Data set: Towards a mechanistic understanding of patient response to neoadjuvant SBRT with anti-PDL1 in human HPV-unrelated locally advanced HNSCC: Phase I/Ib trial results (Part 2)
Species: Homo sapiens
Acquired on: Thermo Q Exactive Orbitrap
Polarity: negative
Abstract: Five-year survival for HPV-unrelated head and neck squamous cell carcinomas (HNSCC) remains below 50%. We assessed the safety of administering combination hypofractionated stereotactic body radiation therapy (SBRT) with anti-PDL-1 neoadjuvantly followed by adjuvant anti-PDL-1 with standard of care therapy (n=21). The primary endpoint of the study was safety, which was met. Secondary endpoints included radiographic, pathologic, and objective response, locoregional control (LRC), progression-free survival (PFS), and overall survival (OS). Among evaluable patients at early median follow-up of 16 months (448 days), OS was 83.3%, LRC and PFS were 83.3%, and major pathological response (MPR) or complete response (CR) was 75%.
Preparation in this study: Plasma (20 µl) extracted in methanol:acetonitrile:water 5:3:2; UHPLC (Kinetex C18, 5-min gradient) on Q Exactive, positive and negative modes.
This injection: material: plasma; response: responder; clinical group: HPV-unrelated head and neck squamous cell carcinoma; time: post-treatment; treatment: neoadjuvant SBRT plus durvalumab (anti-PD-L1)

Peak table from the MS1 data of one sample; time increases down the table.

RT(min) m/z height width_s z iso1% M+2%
1.15 175.951 7.4e3 6 - - -
1.15 240.943 6.6e3 10 - - -
1.15 276.919 1.9e4 18 - - -
1.15 138.928 1.9e4 40 - - -
1.15 204.991 9.8e3 18 - - -
1.15 241.217 8.0e3 15 - - -
1.15 168.988 7.5e3 3 - - -
1.15 190.967 7.1e3 4 - - -
1.15 184.937 7.0e3 5 - - -
1.15 144.110 6.8e3 7 - - -
1.15 158.996 6.8e3 4 - - -
1.16 324.946 7.6e3 9 - - -
1.17 91.029 2.3e5 8 - - -
1.17 65.997 3.8e4 51 - - -
1.17 169.061 1.7e4 52 - - -
1.17 106.927 1.2e4 18 - - -
1.17 178.932 8.4e3 13 - - -
1.17 107.925 8.3e3 9 - - -
1.17 204.919 6.9e3 5 - - -
1.17 164.969 6.5e3 3 - - -
1.17 142.995 6.3e3 8 - - -
1.17 101.974 5.8e3 6 - - -
1.18 221.957 2.6e4 43 - - -
1.18 346.961 1.2e4 28 - - -
1.18 114.029 1.2e4 49 - - -
1.18 137.045 1.2e4 46 - - -
1.18 162.933 1.0e4 39 - - -
1.18 171.955 7.5e3 12 - - -
1.19 130.965 7.9e3 16 - - -
1.19 210.925 6.0e3 6 - - -
1.19 178.942 5.1e4 40 - - -
1.19 142.965 1.3e4 23 - - -
1.19 189.966 8.8e3 9 - - -
1.19 167.020 6.9e3 10 - - -
1.19 266.834 6.1e3 3 - - -
1.20 109.998 4.9e3 3 - - -
1.23 130.058 2.0e4 17 - - -
1.23 131.972 7.9e3 5 - - -
1.23 197.042 5.4e3 3 - - -
1.24 121.003 8.6e3 40 - - -
